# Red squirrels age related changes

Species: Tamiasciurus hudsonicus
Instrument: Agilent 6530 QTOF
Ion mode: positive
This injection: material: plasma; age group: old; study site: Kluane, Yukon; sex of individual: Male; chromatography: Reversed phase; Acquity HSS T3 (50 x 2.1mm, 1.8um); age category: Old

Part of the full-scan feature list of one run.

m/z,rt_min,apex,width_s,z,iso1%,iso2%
323.227,23.24,3.2e4,4,1,20,4
364.253,23.24,2.5e4,4,-,-,-
796.547,23.24,2.4e4,4,1,51,-
822.562,23.24,2.2e4,3,1,50,25
360.325,23.30,1.8e5,3,1,24,-
338.343,23.30,1.2e5,3,1,25,3
580.436,23.31,8.2e4,4,1,34,8
602.418,23.31,4.4e4,3,-,-,-
467.207,23.32,2.2e4,8,1,25,9
362.307,23.34,5.1e4,3,1,25,7
367.263,23.35,3.2e5,3,1,24,4
345.280,23.35,1.3e5,3,1,25,3
343.262,23.36,6.5e4,3,1,22,-
321.280,23.37,2.0e5,3,1,22,3
180.117,23.37,3.1e4,4,2,23,-
802.597,23.39,9.3e4,4,1,49,14
175.622,23.40,4.5e4,4,2,21,-
441.299,23.49,5.3e4,8,1,27,6
297.279,23.49,1.2e5,3,1,20,3
168.117,23.49,3.4e4,4,2,24,-
188.630,23.49,3.2e4,4,2,26,-
316.253,23.49,3.0e4,3,2,41,-
594.450,23.50,3.8e4,3,1,35,8
741.553,23.53,2.2e4,4,-,-,-
671.574,23.57,2.4e4,13,1,49,-
84.960,23.58,3.1e4,30,-,-,-
125.986,23.59,6.7e4,30,-,-,-
879.742,23.59,6.5e4,13,1,60,21
143.959,23.59,5.0e4,30,-,-,-
184.985,23.59,4.0e4,30,-,-,-
485.361,23.61,3.6e4,3,1,33,8
675.545,23.66,1.0e5,5,1,40,11
697.527,23.68,5.9e4,4,1,40,10
168.982,23.69,3.3e4,55,-,-,-
608.466,23.71,4.2e4,4,1,34,8
630.448,23.71,3.0e4,4,1,38,10
728.523,23.75,2.3e4,4,1,48,17
701.560,23.76,1.8e5,4,1,43,10
723.543,23.76,8.7e4,4,1,43,-
370.257,23.76,2.3e4,4,2,45,-
778.540,23.79,2.2e5,4,1,48,-
800.522,23.79,1.4e5,5,1,49,15
408.747,23.79,2.3e4,4,2,50,-
774.565,23.79,2.7e4,4,1,52,-
721.586,23.80,2.9e4,4,1,50,-
879.741,23.84,2.9e4,5,1,58,-
671.574,23.85,3.0e4,4,1,50,14
689.561,23.86,4.3e5,4,1,42,9
711.543,23.86,1.7e5,3,1,42,8
776.524,23.87,4.8e4,5,1,51,-
719.571,23.87,2.4e4,4,1,46,-
828.555,23.89,4.2e4,3,1,50,-
754.538,23.89,1.2e5,6,1,45,13
469.365,23.89,4.3e4,3,1,32,-
429.373,23.90,3.1e4,3,1,32,-
569.385,23.91,9.1e5,3,1,34,11
564.429,23.91,1.5e5,3,1,32,-
547.403,23.92,2.4e5,3,1,33,11
553.390,23.93,9.6e5,3,1,35,11
531.408,23.94,5.7e5,3,1,33,10
804.553,23.94,2.4e5,4,1,50,14
826.538,23.94,2.9e4,3,1,49,-
730.538,23.94,1.1e5,4,1,43,11
742.538,23.95,6.2e4,4,1,44,13
780.555,23.98,1.4e6,6,1,50,14
799.525,24.00,2.5e4,5,2,98,-
802.537,24.01,3.1e5,7,1,48,-
409.754,24.01,5.6e4,6,2,48,-
184.985,24.04,2.5e4,5,1,7,-
703.577,24.09,1.3e6,5,1,46,11
722.546,24.09,2.3e4,5,2,89,-
725.558,24.10,1.7e5,6,1,43,11
371.265,24.11,4.8e4,6,2,41,-
830.568,24.12,8.5e4,5,1,50,15
852.551,24.12,2.4e4,3,1,54,-
790.536,24.14,2.1e4,3,1,48,-
828.553,24.14,1.7e5,3,1,50,-
768.554,24.14,7.4e4,4,1,46,14
422.762,24.14,3.0e4,3,2,46,-
806.571,24.15,7.7e5,3,1,51,15
744.555,24.17,9.9e4,3,1,44,11
756.555,24.23,8.3e5,7,1,48,12
729.590,24.24,3.5e4,4,1,45,12
778.537,24.25,1.0e5,4,1,46,17
125.986,24.27,2.2e4,5,-,-,-
804.553,24.29,1.9e5,9,1,48,-
732.555,24.29,3.1e4,4,1,44,-
410.762,24.29,3.0e4,8,2,51,-
705.592,24.30,7.8e4,4,1,45,10
770.570,24.30,4.0e4,7,1,51,-
806.570,24.34,5.3e5,4,1,50,-
828.552,24.34,7.2e4,4,1,50,-
832.585,24.35,1.1e5,4,1,53,17
717.591,24.35,4.4e4,3,1,46,9
808.584,24.37,2.1e5,4,1,46,12
782.571,24.39,1.2e6,13,1,51,14
758.571,24.49,1.3e6,5,1,47,13
780.554,24.50,1.2e5,4,1,47,-
770.571,24.50,7.2e4,3,1,47,16
792.587,24.51,3.9e4,4,1,50,18
808.589,24.54,8.1e5,4,1,54,14
830.571,24.54,9.0e4,3,1,51,24
784.586,24.61,1.3e6,12,1,51,14
742.552,24.62,2.8e4,5,-,-,-
806.568,24.63,1.4e5,7,1,48,-
431.389,24.64,2.3e4,4,1,30,-
820.583,24.64,2.3e4,4,1,49,27
731.606,24.65,1.4e5,4,1,45,11
808.584,24.68,5.5e5,4,1,50,-
830.566,24.68,2.9e4,5,1,50,-
369.352,24.69,9.9e4,6,1,29,5
766.573,24.69,9.4e4,4,1,49,-
834.600,24.71,1.3e5,5,1,51,15
768.589,24.71,8.1e4,4,1,46,14
796.586,24.73,2.8e5,5,1,49,15
734.570,24.74,1.5e5,4,1,44,11
810.602,24.75,3.6e5,4,1,50,14
832.582,24.76,3.9e4,3,1,50,-
772.587,24.77,4.3e5,4,1,46,14
794.570,24.77,4.7e4,4,1,47,-
768.591,24.84,7.4e4,4,1,47,14
757.623,24.85,2.1e4,4,-,-,-
744.592,24.88,5.2e4,6,1,48,14
760.588,24.90,1.3e6,6,1,48,13
782.570,24.92,1.7e5,6,1,47,-
399.770,24.93,2.6e4,5,2,50,-
125.986,24.95,2.4e4,7,-,-,-
816.587,24.97,5.9e4,5,1,50,-
794.608,24.98,3.4e5,5,1,52,15
834.602,24.99,5.0e5,5,1,52,19
856.584,24.99,9.5e4,5,1,54,19
792.582,25.00,3.8e4,4,1,49,-
752.560,25.00,2.1e4,5,1,47,17
770.606,25.01,9.5e4,4,1,48,15
808.583,25.01,5.7e4,3,1,50,-
798.601,25.01,3.3e4,9,1,47,22
745.620,25.01,2.2e4,3,-,-,-
786.603,25.02,3.8e5,4,1,50,13
832.584,25.03,8.9e4,4,1,49,-
810.604,25.04,1.0e6,5,1,53,15
786.603,25.19,1.3e6,7,1,51,14
744.558,25.19,3.3e4,4,1,44,11
810.602,25.21,1.9e5,6,1,47,-
798.601,25.21,2.2e4,6,1,50,-
808.585,25.23,1.7e5,9,1,47,-
832.583,25.23,2.8e4,9,1,57,-
836.617,25.24,8.9e4,6,1,50,26
412.778,25.25,3.0e4,9,-,-,-
774.602,25.28,1.2e5,6,1,46,13
796.596,25.29,3.9e4,6,1,51,-
820.618,25.33,3.8e4,5,1,52,-
770.607,25.34,1.5e5,5,1,48,13
792.589,25.34,4.5e4,4,1,50,-
818.604,25.34,3.9e4,6,1,54,-
796.618,25.35,3.7e4,8,-,-,-
728.561,25.36,9.8e4,4,1,43,11
750.543,25.36,3.1e4,4,1,46,19
846.599,25.36,2.2e4,5,1,53,-
824.617,25.37,6.7e4,5,1,54,-
776.563,25.37,3.2e4,4,1,52,22
768.589,25.38,2.8e4,4,1,46,-
746.608,25.39,1.1e5,5,1,47,12
759.638,25.41,6.6e4,5,1,50,14
425.785,25.41,2.6e4,13,-,-,-
858.599,25.44,6.0e4,5,1,53,17
836.618,25.44,3.5e5,5,1,53,16
794.605,25.45,6.5e4,5,1,50,-
812.618,25.49,8.6e5,10,1,53,14
834.599,25.49,1.5e5,12,1,49,-
752.560,25.51,8.3e4,5,1,44,15
824.616,25.52,1.0e5,6,1,52,16
820.621,25.53,3.0e4,6,1,55,-
846.598,25.53,2.5e4,6,1,55,-
762.602,25.54,8.4e4,5,1,43,13
784.586,25.54,2.5e4,6,-,-,-
770.602,25.54,2.2e4,6,1,56,-
778.576,25.56,5.1e4,5,1,51,18
800.617,25.59,2.5e5,5,1,48,14
728.559,25.59,4.1e4,5,1,45,16
822.605,25.59,9.8e4,5,1,49,-
818.601,25.64,1.2e5,3,1,51,-
818.605,25.65,1.3e5,5,1,49,-
417.787,25.65,2.3e4,4,2,57,-
796.623,25.66,3.5e5,5,1,51,14
776.559,25.68,2.8e4,5,1,53,-
754.575,25.69,1.2e5,5,1,47,13
788.618,25.73,9.1e5,7,1,50,14
772.623,25.74,2.3e5,7,1,49,13
810.600,25.74,1.8e5,11,1,51,-
413.785,25.75,3.3e4,10,2,53,-
838.632,25.76,5.7e4,7,1,52,17
794.604,25.76,4.6e4,9,1,48,-
730.575,25.78,9.2e4,5,1,44,12
752.557,25.79,2.8e4,5,1,46,-
811.648,25.80,1.0e5,4,1,48,13
833.648,25.83,2.7e4,6,1,62,-
820.620,25.88,3.4e4,7,1,52,-
814.633,25.99,2.0e5,13,1,51,15
836.615,25.99,1.3e5,14,1,51,-
426.793,25.99,2.2e4,14,2,56,-
